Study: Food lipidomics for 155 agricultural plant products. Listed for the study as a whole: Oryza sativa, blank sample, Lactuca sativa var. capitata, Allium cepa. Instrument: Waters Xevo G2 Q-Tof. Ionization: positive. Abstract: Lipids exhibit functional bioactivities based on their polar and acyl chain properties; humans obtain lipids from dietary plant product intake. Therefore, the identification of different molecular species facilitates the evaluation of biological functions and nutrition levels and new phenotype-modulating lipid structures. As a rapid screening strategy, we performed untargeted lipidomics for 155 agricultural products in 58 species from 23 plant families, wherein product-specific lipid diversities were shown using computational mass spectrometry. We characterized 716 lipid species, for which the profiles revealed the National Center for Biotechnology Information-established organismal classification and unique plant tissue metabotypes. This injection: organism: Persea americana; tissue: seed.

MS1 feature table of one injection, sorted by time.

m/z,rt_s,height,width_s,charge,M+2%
171.1524,180,8.7e2,3,-,-
716.4995,180,7.1e2,13,-,-
692.5123,180,5.7e2,6,-,-
325.2422,180,4.7e2,5,-,-
301.2162,180,4.3e2,4,-,-
470.4229,180,4.0e2,2,-,-
219.1769,180,3.3e2,12,-,-
755.5377,180,3.3e2,3,-,-
147.9329,181,1.1e3,22,-,-
301.2555,181,7.1e2,4,-,-
648.4664,181,4.6e2,5,1,-
754.5508,181,3.7e2,11,-,-
349.3046,181,7.4e2,3,-,-
169.1391,181,3.3e2,1,-,-
612.4130,181,5.0e2,3,-,-
688.5136,181,4.8e2,7,-,-
726.5220,181,4.2e2,1,-,-
764.5568,182,4.8e2,4,-,-
207.1581,182,4.5e2,13,-,-
310.3096,182,4.4e2,11,-,-
652.4645,182,4.1e2,4,-,-
772.5517,182,3.3e2,6,-,-
611.3962,182,4.8e2,3,-,-
798.5702,182,4.5e2,4,-,-
635.4255,182,3.4e2,4,-,-
170.1306,183,1.1e3,19,-,-
191.0685,183,9.7e2,2,-,-
171.1326,183,9.6e2,3,-,-
322.2782,183,9.5e2,3,-,-
736.5383,183,4.4e2,3,-,-
309.2413,184,7.1e2,15,-,-
692.5031,184,5.5e2,9,-,-
509.3593,184,4.7e2,3,-,-
203.1762,184,4.3e2,5,-,-
422.3218,184,4.7e2,4,-,-
253.2158,184,4.4e2,3,-,-
437.3468,184,3.8e2,4,-,-
128.1069,184,3.8e2,6,-,-
478.3526,184,3.4e2,7,-,-
325.3127,185,1.8e3,5,-,-
701.4986,185,5.7e2,3,1,-
700.4983,185,4.2e2,8,-,-
155.1093,185,3.5e2,3,-,-
637.4465,186,1.7e3,5,-,-
353.2652,186,5.0e2,7,-,-
450.3528,186,1.5e3,5,-,-
585.4149,186,7.0e2,8,-,-
422.3374,186,5.8e2,4,-,-
305.2834,186,5.3e2,5,-,-
309.2475,186,4.2e2,7,-,-
774.5624,186,3.4e2,6,-,-
413.2665,187,1.7e3,10,-,-
585.4273,187,1.7e3,7,-,-
309.3157,187,1.2e3,7,-,-
798.5883,187,1.0e3,2,-,-
661.4993,187,8.5e2,3,-,-
261.1501,187,5.9e2,7,-,-
191.0734,187,5.9e2,4,-,-
251.1255,187,5.5e2,4,-,-
309.2371,187,5.2e2,7,-,-
381.2970,187,4.6e2,6,-,-
799.6291,187,4.3e2,4,-,-
293.2526,187,4.0e2,6,-,-
209.0816,188,1.7e3,8,-,-
436.3406,188,1.3e3,10,1,-
451.3664,188,1.3e3,5,1,-
311.2606,188,9.2e2,5,-,-
414.2712,188,8.2e2,6,-,-
449.3409,188,6.0e2,7,-,-
384.3181,189,6.9e2,3,-,-
671.4640,189,6.3e2,5,-,-
670.4687,189,6.1e2,4,-,-
566.3891,189,5.8e2,8,-,-
690.5037,189,5.4e2,3,-,-
379.2873,189,5.2e2,4,-,-
277.2588,189,5.5e2,5,-,-
726.5142,189,4.9e2,8,-,-
751.5389,189,4.0e2,8,-,-
337.2752,189,3.4e2,5,-,-
699.4939,189,3.3e2,3,-,-
715.4752,190,1.5e3,4,-,-
597.4220,190,6.9e2,6,-,-
714.5217,190,5.7e2,9,-,-
716.5181,190,4.7e2,7,-,-
247.2068,190,3.5e2,8,-,-
710.5267,191,1.7e3,4,1,55
396.3471,191,1.0e3,4,-,-
301.2500,191,6.4e2,4,-,-
469.4227,191,6.8e2,3,-,-
705.5241,191,4.4e2,2,-,-
325.2390,191,1.4e3,8,-,-
301.2391,191,8.0e2,4,-,-
738.5657,191,5.0e2,8,-,-
259.1869,191,3.8e2,3,-,-
169.1341,192,6.9e2,2,-,-
712.5350,192,6.3e2,3,-,-
597.4070,192,6.2e2,4,-,-
113.0613,192,5.2e2,4,-,-
451.3587,192,4.8e2,4,-,-
273.2592,192,4.5e2,2,-,-
731.4773,192,4.2e2,3,-,-
730.5220,192,3.4e2,3,-,-
129.0578,192,3.3e2,6,-,-
323.2967,192,4.5e2,3,-,-
247.2044,192,3.8e2,5,-,-
743.5189,192,3.6e2,2,-,-
720.5362,192,3.6e2,4,-,-
315.2237,192,3.5e2,4,-,-
715.4570,193,6.0e2,3,-,-
150.0293,193,5.3e2,2,-,-
694.5258,193,1.0e3,2,-,-
303.2694,193,8.5e2,4,-,-
753.5381,193,8.3e2,2,-,-
170.1314,193,5.4e2,4,-,-
780.5567,193,5.0e2,5,1,-
354.3450,193,3.9e2,2,-,-
247.2415,193,3.5e2,2,-,-
353.3450,193,9.7e2,4,-,-
291.2297,193,5.3e2,3,-,-
738.5305,193,3.5e2,2,-,-
714.4772,193,8.9e2,2,-,-
301.2552,193,7.0e2,3,-,-
341.3023,193,3.9e2,6,-,-
714.4988,194,1.5e3,2,1,-
687.5124,194,6.2e2,3,-,-
640.4693,194,5.6e2,2,-,-
129.1016,194,4.1e2,2,-,-
700.5360,194,3.8e2,4,-,-
209.0845,194,4.3e2,2,-,-
755.5461,194,5.8e2,2,-,-
691.4739,194,5.1e2,2,-,-
750.5632,194,4.6e2,2,-,-
170.1284,194,9.4e2,5,-,-
147.9299,194,9.2e2,5,-,-
693.5223,194,6.8e2,2,-,-
657.4745,194,4.4e2,3,-,-
207.1574,194,4.0e2,2,-,-
742.5288,194,3.3e2,2,-,-
312.3250,195,1.4e3,2,-,-
371.3138,195,8.1e2,6,-,-
712.4799,195,5.7e2,4,-,-
317.2527,195,5.7e2,3,-,-
756.5449,195,4.9e2,6,-,-
694.5164,195,4.5e2,3,-,-
449.3357,195,3.3e2,2,-,-
581.4602,195,1.5e3,1,-,-
309.2357,195,8.4e2,3,-,-
567.4280,195,5.3e2,3,-,-
335.2563,195,4.5e2,2,-,-
546.4211,195,3.6e2,2,-,-
755.5311,195,7.3e2,1,-,-
582.4550,195,6.0e2,2,-,-
675.4714,195,4.4e2,2,-,-
654.4751,195,3.4e2,1,-,-
794.5683,195,6.2e2,1,-,-
429.3668,195,4.2e2,2,-,-
720.5434,195,4.2e2,3,-,-
693.4939,195,4.0e2,1,-,-
601.3867,196,7.1e2,1,-,-
1147.8253,196,5.2e2,2,-,-
712.5449,196,4.0e2,2,-,-
353.2660,196,3.5e2,3,-,-
752.5329,196,1.7e3,5,-,-
686.5153,196,1.2e3,9,-,-
640.4732,196,6.8e2,3,-,-
277.2503,196,5.4e2,6,-,-
293.2501,196,4.8e2,5,-,-
633.4760,196,4.3e2,1,-,-
615.4038,196,3.4e2,3,-,-
279.1626,196,1.1e3,3,-,-
664.4963,196,5.7e2,1,-,-
718.5242,196,5.6e2,6,-,-
716.5230,196,4.8e2,3,-,-
793.5550,196,4.0e2,2,-,-
690.4913,196,3.4e2,2,-,-
275.2367,197,7.5e2,1,-,-
711.4705,197,4.3e2,2,-,-
277.2563,197,3.9e2,3,-,-
736.5292,197,5.1e2,4,-,-
763.5585,197,3.8e2,2,-,-
757.4840,197,3.3e2,3,-,-
753.5322,197,1.3e3,4,-,-
586.4287,197,1.1e3,1,1,-
692.5054,197,8.7e2,2,-,-
129.1024,197,6.9e2,2,-,-
305.2858,197,5.6e2,3,-,-
651.4900,197,4.0e2,3,-,-
581.4636,197,9.9e2,2,-,-
309.2413,197,7.8e2,4,-,-
712.5286,197,5.1e2,2,-,-
652.4825,197,3.3e2,3,-,-
755.5378,198,7.3e2,3,-,-
190.9602,198,6.3e2,7,-,-
704.5411,198,4.0e2,1,-,-
753.5210,198,4.3e2,3,-,-
704.5072,198,4.1e2,1,-,-
648.4785,198,3.7e2,5,-,-
712.5467,198,1.2e3,8,-,-
687.5334,198,9.3e2,3,-,-
312.3236,198,9.1e2,3,-,-
646.4705,198,6.6e2,3,-,-
828.5798,198,6.2e2,3,-,-
710.5530,198,4.2e2,3,-,-
762.5508,198,4.2e2,2,-,-
776.5635,198,3.3e2,5,-,-
295.2631,198,1.1e3,10,-,-
580.4508,198,6.5e2,2,-,-
722.5651,198,4.4e2,2,-,-
203.1802,199,6.2e2,5,-,-
566.3822,199,6.0e2,5,-,-
247.2023,199,5.1e2,7,-,-
326.2441,199,4.3e2,2,-,-
694.5313,199,3.6e2,2,-,-
325.2363,199,1.2e3,4,-,-
171.1479,199,6.7e2,8,-,-
323.2958,199,5.4e2,1,-,-
667.5082,199,5.2e2,2,-,-
724.5085,199,4.9e2,3,-,-
713.5298,199,4.6e2,2,-,-
301.2430,199,4.2e2,4,-,-
427.3651,199,3.3e2,6,-,-
717.5054,200,8.7e2,6,-,-
585.4248,200,7.6e2,5,-,-
675.5012,200,5.7e2,3,-,-
308.2266,200,5.7e2,6,-,-
333.3158,200,5.1e2,2,-,-
714.5437,200,5.1e2,3,-,-
729.5410,200,5.1e2,4,-,-
361.2782,200,3.8e2,3,-,-
209.0834,200,3.6e2,3,-,-
450.3593,200,5.7e2,6,-,-
321.3143,201,6.0e2,3,-,-
816.5823,201,5.7e2,8,-,-
720.5607,201,4.1e2,7,-,-
219.1792,201,3.5e2,4,-,-
691.4896,202,9.5e2,3,-,-
325.2324,202,8.0e2,5,-,-
680.5050,202,5.9e2,5,-,-
688.4967,202,4.0e2,9,-,-
621.4522,202,3.4e2,4,-,-
712.5269,202,1.4e3,8,-,-
747.5639,202,7.5e2,5,1,-
323.2887,202,6.2e2,4,-,-
729.5552,202,4.8e2,7,-,-
764.5598,202,4.0e2,8,-,-
740.5566,202,3.9e2,4,-,-
301.2192,202,3.6e2,7,-,-
720.5286,203,1.2e3,5,-,-
319.2639,203,9.2e2,7,-,-
317.2498,203,7.0e2,5,-,-
651.4923,203,5.9e2,3,-,-
487.3728,203,5.0e2,5,-,-
247.2073,203,4.9e2,5,-,-
694.5152,203,4.0e2,5,-,-
293.2507,204,1.3e3,5,-,-
666.5000,204,8.6e2,4,-,-
203.1845,204,6.5e2,3,-,-
327.2602,204,6.3e2,9,-,-
752.5020,204,6.1e2,7,-,-
769.5508,204,4.4e2,5,-,-
601.4423,204,4.0e2,5,-,-
710.4539,204,3.7e2,6,-,-
641.4836,204,3.7e2,6,-,-
718.5081,204,3.6e2,5,-,-
147.9324,204,1.0e3,11,-,-
746.5309,204,8.3e2,5,-,-
729.5155,204,7.0e2,6,-,-
751.5131,204,5.8e2,9,-,-
782.5722,204,5.2e2,5,1,-
742.5536,204,4.2e2,3,-,-
664.5010,204,4.0e2,7,-,-
321.2786,205,8.6e2,12,-,-
267.2311,205,6.4e2,6,-,-
608.4833,205,5.4e2,8,-,-
716.5196,205,4.8e2,7,-,-
353.2749,205,4.1e2,4,-,-
640.4716,205,3.3e2,6,-,-
149.9320,206,1.1e3,8,-,-
650.4973,206,5.5e2,7,-,-
714.5382,206,5.2e2,5,-,-
379.2798,206,4.2e2,4,-,-
692.5134,207,1.2e3,2,-,-
279.1547,207,7.8e2,4,-,-
690.5050,207,7.7e2,6,-,-
666.4806,207,6.8e2,2,-,-
167.0363,207,6.1e2,7,-,-
701.5053,207,5.7e2,4,-,-
609.4886,207,5.1e2,8,-,-
301.2151,207,4.9e2,2,-,-
722.5675,207,4.8e2,4,-,-
699.4693,207,3.9e2,4,-,-
147.9367,207,1.0e3,2,-,-
694.5318,207,6.3e2,6,-,-
711.5223,207,6.1e2,1,-,-
311.2587,207,4.6e2,5,-,-
760.5800,207,4.1e2,8,-,-
170.1279,207,8.9e2,6,-,-
718.5521,207,7.1e2,4,-,-
749.5765,207,7.1e2,2,-,-
169.1346,207,4.9e2,3,-,-
697.4552,207,3.4e2,3,-,-
739.5627,207,3.4e2,2,-,-
704.5334,207,5.0e2,1,-,-
488.3896,207,3.4e2,5,-,-
746.5530,208,1.3e3,2,-,-
570.4372,208,3.9e2,2,-,-
320.2671,208,3.9e2,2,-,-
750.5646,208,3.8e2,3,1,-
692.4997,208,8.3e2,3,-,-
190.9602,208,8.1e2,3,-,-
400.3498,208,7.6e2,3,-,-
301.2555,208,7.3e2,6,-,-
757.5478,208,6.3e2,2,-,-
567.4129,208,5.4e2,1,-,-
450.3491,208,4.1e2,3,-,-
720.5432,208,5.7e2,2,-,-
788.6042,208,5.5e2,2,-,-
266.2230,208,4.9e2,2,-,-
758.5738,208,4.8e2,4,-,-
733.5399,208,4.3e2,2,-,-
804.5640,208,3.4e2,2,-,-
754.5386,209,1.4e3,10,1,-
683.4988,209,1.2e3,2,-,-
716.5470,209,8.5e2,1,-,-
851.5542,209,4.9e2,2,-,-
697.5358,209,4.9e2,5,-,-
601.4462,209,3.4e2,3,-,-
748.5678,209,1.4e3,3,-,-
295.2687,209,6.4e2,2,-,-
291.2330,209,5.5e2,3,-,-
738.5478,209,5.2e2,1,-,-
655.5308,209,4.6e2,4,-,-
758.5587,209,3.6e2,2,-,-
551.4271,209,1.5e3,3,-,-
692.5189,209,1.4e3,2,-,-
309.2374,209,6.3e2,3,-,-
762.4978,209,5.6e2,3,-,-
690.4919,209,4.8e2,4,-,-
718.5189,209,4.1e2,3,-,-
707.5097,209,4.9e2,2,-,-
597.4271,209,3.3e2,2,-,-
746.5602,210,1.2e3,3,-,-
147.9318,210,1.1e3,7,-,-
149.9280,210,1.1e3,2,-,-
188.9589,210,1.0e3,27,-,-
757.5582,210,8.2e2,3,-,-
834.5047,210,4.6e2,3,-,-
739.5529,210,4.1e2,2,-,-
652.4987,210,3.6e2,3,-,-
596.4783,210,7.4e2,2,-,-
337.2769,210,6.2e2,2,-,-
651.4832,210,4.4e2,2,-,-
638.5254,210,4.2e2,4,-,-
575.4932,210,3.5e2,2,-,-
717.5257,210,3.4e2,2,-,-
427.3595,210,5.7e2,4,-,-
335.2595,210,5.6e2,3,-,-
736.5346,210,4.5e2,3,-,-
629.4994,210,4.4e2,3,-,-
667.5132,210,3.8e2,2,-,-
784.5988,210,3.7e2,3,-,-
756.5545,210,1.4e3,6,-,-
114.0921,210,6.2e2,2,-,-
570.4382,210,5.6e2,2,-,-
149.1324,210,4.7e2,1,-,-
762.5244,210,4.5e2,2,-,-
327.2526,210,4.3e2,3,-,-
654.5202,210,4.3e2,2,-,-
688.5331,210,4.2e2,3,-,-
719.5071,210,3.6e2,2,-,-
764.5524,211,1.0e3,2,-,-
149.9328,211,1.0e3,10,-,-
170.1299,211,9.4e2,42,-,-
309.2446,211,9.0e2,6,-,-
627.4910,211,7.5e2,1,-,-
279.1645,211,6.2e2,4,-,-
623.4677,211,4.1e2,4,-,-
680.5343,211,4.1e2,6,-,-
678.5229,211,5.8e2,2,-,-
695.5304,211,4.6e2,2,-,-
742.5430,211,4.5e2,2,-,-
689.5451,211,4.3e2,2,-,-
685.5030,211,3.3e2,4,-,-
321.2778,211,1.4e3,7,-,-
338.3399,211,1.4e3,5,-,-
765.5786,211,7.8e2,1,-,-
696.5370,211,6.2e2,4,-,-
647.4651,211,5.2e2,2,-,-
631.4419,211,3.8e2,2,-,-
623.4845,211,3.8e2,2,-,-
183.1490,211,9.0e2,1,-,-
856.5041,211,8.2e2,2,-,-
676.5118,211,6.0e2,4,-,-
708.5125,211,5.4e2,3,-,-
139.1235,211,4.6e2,2,-,-
635.4895,211,3.7e2,2,-,-
678.5290,212,8.4e2,4,-,-
169.1343,212,6.0e2,11,-,-
716.5431,212,5.5e2,3,-,-
738.5292,212,4.9e2,2,-,-
